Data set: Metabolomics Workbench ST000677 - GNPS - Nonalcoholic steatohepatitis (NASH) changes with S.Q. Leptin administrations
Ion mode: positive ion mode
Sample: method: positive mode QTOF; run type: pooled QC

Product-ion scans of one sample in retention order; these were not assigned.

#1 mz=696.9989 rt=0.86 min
{696.997, 100}
{419.186, 8}
{437.197, 8}
{688.481, 3}
{453.151, 3}
{637.170, 2}
{203.160, 2}
{59.052, 2}
{189.149, 2}
{133.086, 2}
{381.242, 2}
{101.096, 1}
{145.121, 1}
{205.141, 1}
{89.059, 1}
{249.172, 1}
{147.103, 1}
{217.181, 1}
{159.145, 1}
{315.235, 1}
{688.470, 1}
{159.131, 1}

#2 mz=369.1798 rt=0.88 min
{313.119, 100}
{369.181, 78}
{257.060, 15}
{83.051, 10}
{175.015, 9}
{173.096, 7}
{133.066, 6}
{227.045, 5}
{145.099, 3}
{219.098, 3}
{333.288, 3}
{351.287, 3}
{158.077, 2}

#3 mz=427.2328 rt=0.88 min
{427.233, 100}
{59.063, 31}
{410.307, 6}
{391.319, 5}
{363.327, 5}
{410.328, 5}
{409.320, 4}
{119.087, 3}
{373.301, 3}
{231.191, 2}
{178.124, 1}
{89.061, 1}
{133.085, 1}
{410.175, 1}
{391.360, 1}
{418.309, 1}
{60.054, 1}
{133.070, 1}
{215.197, 1}
{332.269, 1}

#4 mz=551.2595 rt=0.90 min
{551.263, 100}
{453.172, 8}
{491.128, 4}
{59.062, 4}
{534.379, 3}
{516.369, 2}
{137.071, 2}
{549.496, 2}
{549.559, 2}
{438.199, 1}
{533.374, 1}
{542.394, 1}
{136.939, 1}
{147.100, 1}
{491.085, 1}
{437.196, 1}
{415.201, 1}
{534.410, 1}
{159.136, 1}
{513.171, 1}
{417.298, 1}
{145.119, 1}

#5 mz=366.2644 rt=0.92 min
{88.113, 100}
{366.266, 31}
{279.086, 4}
{88.079, 3}

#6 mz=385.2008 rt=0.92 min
{133.065, 100}
{251.127, 60}
{385.200, 20}
{332.272, 3}
{105.070, 3}
{350.271, 2}
{368.285, 2}
{233.111, 2}
{119.084, 2}

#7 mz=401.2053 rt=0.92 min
{401.206, 100}
{59.063, 50}
{187.111, 10}
{345.141, 9}
{384.190, 7}
{188.119, 6}
{341.113, 6}
{133.063, 5}
{233.124, 5}
{289.079, 5}
{234.119, 5}
{341.082, 4}
{159.115, 4}
{319.121, 4}
{239.132, 3}
{88.112, 3}
{384.282, 3}
{366.314, 3}
{169.103, 2}
{160.118, 2}
{170.110, 2}
{157.093, 2}

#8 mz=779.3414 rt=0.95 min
{437.191, 100}
{365.133, 77}
{779.344, 39}
{365.256, 4}
{381.118, 3}
{655.150, 3}
{453.177, 2}

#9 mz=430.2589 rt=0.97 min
{430.256, 100}
{88.113, 40}
{133.064, 38}
{251.126, 37}
{413.201, 24}
{279.126, 8}
{413.296, 7}
{395.184, 7}
{119.087, 5}
{385.200, 5}
{333.298, 3}
{133.103, 3}
{115.078, 3}
{225.183, 2}
{111.043, 2}
{189.163, 2}
{134.102, 2}
{120.090, 2}
{395.301, 2}
{283.057, 2}
{207.171, 2}
{263.235, 2}

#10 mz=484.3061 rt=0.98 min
{467.363, 100}
{484.303, 93}
{431.348, 71}
{449.362, 49}
{403.356, 37}
{88.113, 32}
{413.339, 32}
{389.337, 10}
{173.152, 8}
{159.136, 5}
{59.052, 5}
{327.197, 4}
{385.344, 4}
{217.181, 4}
{115.111, 3}
{279.238, 3}
{307.260, 3}
{395.317, 3}
{421.368, 2}
{369.317, 2}
{349.272, 2}
{395.336, 2}

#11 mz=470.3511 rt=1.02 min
{470.352, 100}
{389.340, 60}
{435.347, 51}
{417.335, 34}
{453.348, 32}
{461.832, 29}
{453.378, 11}
{399.330, 8}
{184.074, 8}
{291.262, 6}
{434.363, 5}
{191.129, 5}
{173.152, 5}
{453.163, 5}
{59.052, 5}
{159.136, 5}
{186.077, 4}
{407.338, 4}
{416.356, 4}
{88.113, 4}
{407.359, 4}
{393.342, 3}

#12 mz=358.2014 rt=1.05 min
{341.094, 100}
{358.202, 79}
{256.964, 32}
{313.143, 23}
{59.063, 7}
{149.021, 7}
{281.243, 7}
{309.208, 6}
{341.234, 6}
{341.310, 5}
{341.266, 5}
{205.081, 5}
{285.115, 5}
{91.058, 5}
{165.069, 4}
{152.061, 4}
{291.229, 4}
{228.094, 3}
{102.139, 3}
{341.184, 3}
{323.252, 3}
{229.049, 3}

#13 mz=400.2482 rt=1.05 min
{88.113, 100}
{400.248, 64}
{233.116, 59}
{133.065, 43}
{187.110, 30}
{383.186, 23}
{159.116, 15}
{119.087, 10}
{337.181, 9}
{169.103, 7}
{157.101, 4}
{88.077, 4}
{249.112, 4}
{344.127, 4}
{383.272, 4}
{333.240, 3}
{351.253, 3}
{383.306, 3}
{365.296, 3}
{83.052, 2}
{145.099, 2}
{236.149, 2}

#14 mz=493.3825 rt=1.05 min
{493.381, 100}
{475.371, 39}
{457.355, 21}
{439.347, 17}
{335.134, 16}
{476.373, 12}
{449.151, 11}
{484.865, 11}
{59.063, 10}
{457.382, 8}
{421.337, 8}
{161.135, 7}
{439.374, 6}
{135.120, 6}
{184.068, 5}
{433.368, 5}
{429.387, 5}
{415.353, 5}
{343.269, 5}
{335.285, 4}
{429.360, 4}
{305.253, 4}

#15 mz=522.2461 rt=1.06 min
{505.226, 100}
{522.250, 61}
{513.372, 25}
{105.070, 15}
{449.147, 14}
{385.159, 10}
{265.108, 10}
{119.050, 5}
{393.090, 4}
{159.138, 4}
{513.878, 3}
{129.055, 3}
{203.162, 3}
{513.860, 2}
{133.088, 2}
{173.153, 2}
{205.145, 2}
{147.102, 2}
{115.112, 2}
{278.707, 2}
{392.362, 2}

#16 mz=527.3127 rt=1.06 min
{527.310, 100}
{492.384, 16}
{510.375, 12}
{232.174, 8}
{59.062, 7}
{510.405, 7}
{509.345, 5}
{471.123, 5}
{249.183, 5}
{525.610, 4}
{71.064, 4}
{474.355, 4}
{129.098, 3}
{250.188, 3}
{474.376, 3}
{267.191, 3}
{137.102, 2}
{469.288, 2}
{465.103, 2}
{268.207, 1}
{250.177, 1}
{473.350, 1}

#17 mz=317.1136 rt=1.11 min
{317.115, 100}
{282.249, 54}
{300.258, 32}
{256.965, 12}
{264.242, 12}
{281.246, 11}
{246.229, 6}
{299.256, 5}
{236.242, 4}
{299.139, 3}
{81.071, 2}
{148.117, 2}
{95.085, 2}
{170.156, 2}
{245.229, 2}
{213.239, 2}
{235.238, 2}
{134.104, 2}
{254.253, 2}
{175.149, 2}
{71.088, 2}
{141.127, 2}

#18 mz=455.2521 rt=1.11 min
{455.250, 100}
{59.063, 44}
{446.833, 8}
{395.160, 4}
{419.352, 4}
{438.356, 3}
{401.333, 2}
{391.357, 2}
{189.148, 2}
{453.722, 1}
{437.351, 1}
{205.148, 1}
{203.161, 1}
{395.233, 1}
{117.093, 1}
{103.074, 1}

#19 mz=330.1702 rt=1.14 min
{149.022, 100}
{313.143, 83}
{91.055, 64}
{205.085, 38}
{239.072, 5}
{281.212, 4}
{313.238, 4}
{330.173, 4}
{295.265, 3}
{313.218, 3}
{295.223, 3}
{289.156, 2}
{263.198, 2}

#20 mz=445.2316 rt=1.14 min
{445.233, 100}
{59.063, 15}
{428.307, 9}
{428.215, 6}
{400.257, 4}
{427.341, 4}
{316.174, 4}
{428.356, 4}
{427.266, 2}
{364.334, 2}
{363.203, 2}
{302.141, 2}
{187.072, 2}
{273.148, 2}
{427.319, 2}
{165.090, 1}
{315.174, 1}
{120.089, 1}
{133.061, 1}
{119.086, 1}
{299.167, 1}

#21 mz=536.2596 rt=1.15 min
{519.231, 100}
{501.395, 84}
{536.267, 74}
{519.399, 33}
{449.150, 23}
{393.093, 19}
{279.122, 18}
{399.181, 17}
{105.069, 14}
{478.198, 12}
{339.258, 12}
{483.380, 12}
{277.215, 10}
{223.167, 10}
{465.379, 9}
{518.384, 9}
{133.064, 8}
{340.251, 8}
{503.099, 7}
{281.052, 7}
{405.293, 7}
{393.075, 7}

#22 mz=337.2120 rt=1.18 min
{337.211, 100}
{59.063, 90}
{133.064, 11}
{187.112, 9}
{279.092, 6}
{319.261, 5}
{119.084, 3}
{159.116, 2}
{216.949, 2}
{105.070, 2}
{256.966, 2}

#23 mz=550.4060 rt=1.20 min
{550.402, 100}
{533.250, 46}
{541.888, 20}
{119.085, 12}
{533.385, 9}
{399.175, 7}
{515.378, 7}
{119.048, 5}
{265.106, 4}
{542.395, 4}
{89.061, 4}
{159.137, 4}
{191.128, 3}
{497.371, 3}
{173.152, 3}
{59.051, 2}
{147.103, 2}
{217.177, 2}
{380.300, 2}
{509.296, 2}
{272.249, 2}
{115.115, 2}

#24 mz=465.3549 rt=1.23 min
{405.168, 100}
{465.362, 45}
{447.347, 12}
{448.168, 10}
{429.345, 7}
{411.325, 6}
{133.066, 6}
{233.122, 5}
{301.138, 4}
{405.330, 4}
{187.105, 3}
{448.336, 3}
{463.740, 3}
{448.354, 3}
{405.209, 3}
{463.846, 3}
{387.304, 3}
{430.334, 2}
{233.109, 2}
{189.127, 2}
{429.325, 2}
{383.239, 2}

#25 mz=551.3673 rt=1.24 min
{551.373, 100}
{534.257, 19}
{355.216, 5}
{59.061, 3}
{491.295, 3}
{119.087, 3}
{273.263, 2}
{491.340, 2}
{533.378, 2}
{497.369, 2}
{431.245, 2}
{272.249, 2}
{301.135, 2}
{493.301, 2}
{542.386, 1}
{533.389, 1}
{492.274, 1}
{337.211, 1}
{542.900, 1}
{400.181, 1}
{533.118, 1}
{399.182, 1}

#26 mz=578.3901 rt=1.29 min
{520.338, 100}
{578.392, 17}
{184.073, 13}
{502.327, 6}

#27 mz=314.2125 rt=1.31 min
{119.085, 100}
{314.212, 29}
{279.175, 19}
{249.162, 10}
{297.247, 9}
{279.230, 8}
{261.160, 5}
{297.233, 4}
{91.056, 3}
{235.145, 3}

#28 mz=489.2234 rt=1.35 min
{489.227, 100}
{59.063, 24}
{472.275, 12}
{416.222, 6}
{119.084, 5}
{250.111, 5}
{249.114, 4}
{416.202, 3}
{418.366, 3}
{429.346, 2}
{415.200, 2}
{471.337, 2}
{431.176, 2}
{436.399, 2}
{133.065, 2}
{390.349, 2}
{209.115, 1}
{436.380, 1}
{407.356, 1}
{392.348, 1}
{135.086, 1}
{134.070, 1}

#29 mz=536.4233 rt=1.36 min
{501.392, 100}
{519.402, 57}
{483.386, 24}
{465.373, 23}
{340.250, 21}
{405.296, 16}
{478.300, 14}
{478.194, 13}
{339.251, 11}
{277.215, 10}
{387.284, 8}
{419.313, 6}
{369.273, 6}
{403.359, 6}
{389.340, 6}
{447.371, 5}
{455.390, 5}
{343.267, 5}
{223.170, 5}
{281.045, 5}
{279.229, 5}
{367.267, 4}

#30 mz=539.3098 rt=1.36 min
{539.308, 100}
{521.417, 25}
{502.326, 11}
{104.109, 7}
{503.416, 6}
{504.419, 5}
{509.776, 5}
{455.196, 5}
{485.403, 4}
{486.393, 4}
{503.398, 4}
{319.189, 4}
{502.263, 3}
{343.265, 3}
{455.176, 2}
{522.426, 2}
{391.350, 2}
{499.200, 2}
{184.069, 2}
{468.399, 1}
{361.277, 1}
{261.117, 1}

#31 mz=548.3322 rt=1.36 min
{548.333, 100}
{184.072, 31}
{505.230, 21}
{487.212, 5}
{531.192, 3}
{475.126, 3}
{530.336, 2}
{425.272, 1}
{531.358, 1}
{531.378, 1}
{520.334, 1}
{286.115, 1}
{546.541, 1}
{185.071, 1}
{445.224, 1}
{125.004, 1}
{546.603, 1}
{407.235, 1}
{495.322, 1}
{119.087, 1}

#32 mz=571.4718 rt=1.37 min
{571.464, 100}
{184.073, 86}
{553.350, 33}
{185.075, 16}
{104.109, 14}
{59.061, 12}
{542.324, 12}
{166.073, 6}
{293.209, 6}
{301.139, 5}
{259.113, 5}
{536.408, 5}
{258.117, 4}

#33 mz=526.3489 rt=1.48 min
{526.343, 100}
{467.273, 25}
{385.272, 8}
{509.385, 5}
{491.371, 5}
{508.280, 4}
{425.150, 4}
{423.246, 3}
{473.359, 2}
{337.273, 2}
{104.107, 2}
{485.296, 2}
{59.062, 1}
{161.019, 1}
{483.253, 1}
{249.184, 1}
{518.315, 1}
{279.232, 1}
{311.232, 1}
{267.195, 1}
{455.340, 1}
{483.225, 1}

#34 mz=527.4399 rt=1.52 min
{527.439, 100}
{59.063, 19}
{491.315, 2}
{525.766, 1}
{509.390, 1}
{468.273, 1}
{510.375, 1}
{509.288, 1}
{240.099, 1}
{492.366, 1}
{104.109, 1}
{337.266, 1}
{467.151, 1}
{455.188, 1}
{467.259, 1}
{492.402, 1}
{474.342, 1}
{219.168, 1}
{510.305, 1}

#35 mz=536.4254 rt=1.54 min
{501.392, 100}
{519.404, 81}
{477.222, 45}
{465.373, 22}
{483.378, 19}
{478.194, 13}
{405.301, 11}
{340.254, 8}
{339.251, 7}
{369.277, 6}
{419.315, 5}
{403.359, 4}
{279.229, 4}
{476.228, 4}
{164.955, 4}
{455.387, 4}
{447.364, 3}
{104.108, 3}
{367.255, 3}
{403.291, 3}
{223.166, 3}
{277.214, 3}

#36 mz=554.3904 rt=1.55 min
{496.338, 100}
{184.073, 21}
{554.391, 17}
{478.326, 6}

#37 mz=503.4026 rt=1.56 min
{503.406, 100}
{444.279, 40}
{486.345, 28}
{485.407, 11}
{467.394, 9}
{297.065, 9}
{486.308, 7}
{486.285, 6}
{407.309, 5}
{485.291, 5}
{443.373, 5}
{320.283, 5}
{104.109, 4}
{292.240, 4}
{443.254, 4}
{406.366, 4}
{251.108, 4}
{59.064, 4}
{161.021, 4}
{88.113, 4}
{443.287, 4}
{371.285, 4}

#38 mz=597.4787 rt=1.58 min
{597.478, 100}
{496.341, 64}
{497.342, 11}
{184.075, 9}
{535.299, 9}
{59.063, 9}
{479.266, 5}
{537.290, 4}
{104.108, 4}
{561.472, 3}
{534.266, 3}
{579.383, 3}
{319.221, 3}
{334.167, 3}
{478.332, 3}
{319.107, 2}
{219.176, 2}
{595.583, 2}
{561.493, 2}
{539.104, 1}
{537.309, 1}
{301.140, 1}

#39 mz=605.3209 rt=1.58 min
{547.354, 100}
{605.318, 47}
{546.353, 9}
{184.072, 8}
{529.355, 5}
{603.498, 4}
{59.062, 3}

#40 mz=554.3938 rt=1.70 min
{496.337, 100}
{554.391, 14}
{184.072, 12}
{478.327, 8}
{104.107, 3}

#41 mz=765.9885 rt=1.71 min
{518.319, 100}
{765.981, 27}
{459.244, 18}
{519.321, 4}
{104.107, 2}

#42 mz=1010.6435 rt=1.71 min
{1010.641, 100}
{518.319, 16}
{544.332, 3}
{519.322, 1}
{496.342, 1}
{762.963, 1}
{520.326, 1}
{459.244, 1}
{534.292, 1}
{926.508, 1}
{104.109, 1}

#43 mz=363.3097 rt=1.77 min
{195.124, 100}
{281.182, 37}
{328.257, 24}
{89.062, 18}
{133.090, 12}
{346.223, 9}
{346.257, 7}
{310.242, 7}
{345.263, 7}
{285.171, 7}
{242.958, 7}
{328.179, 6}
{59.063, 6}
{345.168, 6}
{242.948, 5}
{251.050, 4}
{303.146, 4}
{346.266, 4}
{260.996, 4}
{257.098, 4}
{254.225, 4}
{247.139, 4}

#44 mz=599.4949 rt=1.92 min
{599.491, 100}
{319.193, 46}
{59.063, 7}
{526.288, 2}
{297.242, 1}
{582.466, 1}
{470.235, 1}
{364.195, 1}
{539.237, 1}
{321.235, 1}

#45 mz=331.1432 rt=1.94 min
{235.146, 100}
{220.125, 79}
{331.147, 18}
{313.137, 13}
{223.146, 8}
{314.146, 8}
{205.099, 7}
{150.027, 5}
{98.982, 4}
{91.056, 4}
{149.025, 4}
{237.167, 4}
{92.059, 3}
{208.126, 3}
{206.093, 3}
{205.084, 2}
{281.104, 2}
{193.103, 2}

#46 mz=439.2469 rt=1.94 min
{319.194, 100}
{439.244, 78}
{379.217, 22}
{207.102, 6}
{135.081, 6}
{263.125, 5}
{318.190, 3}
{320.199, 3}
{403.346, 3}
{159.116, 2}
{379.257, 2}
{161.132, 2}
{133.062, 2}

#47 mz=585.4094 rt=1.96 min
{585.409, 100}
{361.231, 25}
{568.461, 10}
{550.443, 8}
{532.434, 7}
{567.407, 5}
{287.159, 4}
{567.453, 4}
{315.259, 4}
{550.467, 3}
{567.379, 3}
{305.171, 3}
{503.333, 3}
{407.316, 3}
{525.261, 2}
{525.238, 2}
{251.199, 2}
{252.200, 1}
{269.202, 1}
{510.365, 1}
{504.465, 1}
{392.357, 1}

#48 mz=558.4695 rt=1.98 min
{281.246, 100}
{523.435, 80}
{558.467, 72}
{541.443, 60}
{317.268, 58}
{505.423, 57}
{299.255, 23}
{261.206, 18}
{263.235, 14}
{225.186, 13}
{207.173, 10}
{245.225, 9}
{469.405, 6}
{189.162, 6}
{243.196, 6}
{459.411, 5}
{487.391, 4}
{487.420, 4}
{395.385, 3}
{522.433, 3}
{381.298, 3}
{151.110, 3}

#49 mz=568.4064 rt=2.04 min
{510.353, 100}
{568.406, 18}
{184.072, 10}
{492.341, 7}

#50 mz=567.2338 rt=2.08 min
{567.239, 100}
{59.063, 14}
{507.330, 5}
{549.451, 4}
{509.383, 3}
{319.198, 2}
{549.432, 2}
{531.444, 2}
{465.181, 2}
{507.279, 2}
{532.436, 1}
{510.372, 1}
{507.178, 1}
{526.219, 1}
{525.232, 1}
{513.419, 1}
{522.432, 1}
{495.414, 1}
{104.105, 1}
{301.147, 1}
{532.334, 1}
{531.407, 1}

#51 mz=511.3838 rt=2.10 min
{184.073, 100}
{493.347, 59}
{185.076, 30}
{104.107, 21}
{455.135, 16}
{105.110, 7}
{125.000, 6}
{328.292, 6}
{509.732, 5}
{434.272, 4}
{86.098, 4}
{258.108, 2}
{166.064, 2}

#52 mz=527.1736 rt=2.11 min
{510.185, 100}
{527.171, 85}
{327.200, 34}
{328.205, 33}
{454.127, 24}
{510.414, 17}
{133.086, 11}
{398.060, 9}
{89.060, 7}
{509.184, 7}
{509.400, 6}
{177.111, 6}
{223.052, 5}
{224.053, 5}
{453.124, 4}
{471.114, 4}
{134.089, 3}
{90.061, 3}
{510.389, 2}
{322.032, 2}
{221.134, 2}
{239.149, 2}

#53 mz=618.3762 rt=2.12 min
{618.374, 100}
{88.113, 34}
{531.269, 3}
{616.403, 1}
{119.085, 1}

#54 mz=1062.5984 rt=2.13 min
{532.333, 100}
{1062.600, 48}
{473.264, 5}
{554.260, 4}
{553.257, 4}

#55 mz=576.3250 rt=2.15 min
{576.327, 100}
{531.273, 47}
{119.086, 18}
{88.114, 13}
{397.201, 9}
{263.127, 7}
{133.066, 4}
{411.181, 4}
{307.118, 2}
{235.147, 2}
{243.099, 1}
{574.493, 1}

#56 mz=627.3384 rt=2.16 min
{627.344, 100}
{97.077, 32}
{139.123, 6}
{592.471, 6}
{507.270, 3}
{610.500, 3}
{610.241, 2}
{610.465, 2}
{567.169, 2}
{556.441, 2}
{545.357, 2}
{59.064, 2}
{293.206, 2}
{97.102, 2}
{301.139, 2}
{610.268, 2}
{591.434, 2}
{545.338, 2}
{537.326, 2}
{591.398, 1}
{567.300, 1}
{556.471, 1}

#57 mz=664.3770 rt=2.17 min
{647.355, 100}
{664.383, 96}
{535.231, 18}
{517.219, 9}
{527.300, 4}
{105.070, 4}
{295.122, 3}
{591.277, 3}
{265.109, 3}
{573.302, 3}
{399.173, 3}
{184.073, 3}
{407.244, 2}
{259.164, 2}

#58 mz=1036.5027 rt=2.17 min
{531.274, 100}
{1036.508, 58}
{548.299, 52}
{397.202, 6}
{119.086, 3}
{411.179, 3}

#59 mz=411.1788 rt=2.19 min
{411.180, 100}
{133.065, 43}
{310.171, 41}
{351.222, 23}
{277.101, 9}
{351.190, 7}
{393.334, 6}
{351.239, 4}
{133.092, 4}
{327.089, 3}
{299.208, 3}
{254.106, 3}
{105.073, 3}
{393.253, 3}
{135.087, 3}
{177.119, 2}
{59.063, 2}
{127.038, 2}
{370.229, 2}
{327.071, 2}
{111.051, 1}
{243.091, 1}

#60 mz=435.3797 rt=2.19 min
{59.063, 100}
{379.100, 62}
{228.999, 54}
{417.328, 54}
{377.198, 48}
{399.321, 42}
{417.350, 35}
{323.034, 30}
{165.029, 18}
{147.112, 18}
{183.045, 18}
{377.128, 15}
{389.334, 12}
{337.180, 11}
{281.130, 10}
{382.284, 9}
{378.092, 9}
{57.071, 9}
{322.031, 8}
{273.222, 7}
{145.110, 7}
{175.147, 6}

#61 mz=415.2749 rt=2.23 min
{295.194, 100}
{415.278, 43}
{355.217, 22}
{119.086, 8}
{313.205, 5}

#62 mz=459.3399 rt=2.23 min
{459.342, 100}
{279.216, 25}
{377.266, 16}
{339.236, 11}
{399.294, 9}
{339.271, 7}
{399.325, 6}
{297.219, 5}
{441.317, 4}
{399.234, 3}
{357.251, 3}
{296.204, 2}
{339.292, 2}
{417.303, 2}
{357.295, 2}
{442.400, 2}
{399.253, 2}
{280.222, 2}
{298.193, 2}
{301.149, 2}
{295.192, 2}
{321.229, 1}

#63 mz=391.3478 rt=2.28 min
{149.023, 100}
{167.034, 18}
{59.064, 17}
{279.159, 10}
{261.148, 6}
{113.134, 4}
{71.088, 4}
{373.313, 2}
{356.298, 2}
{57.073, 2}
{121.029, 2}
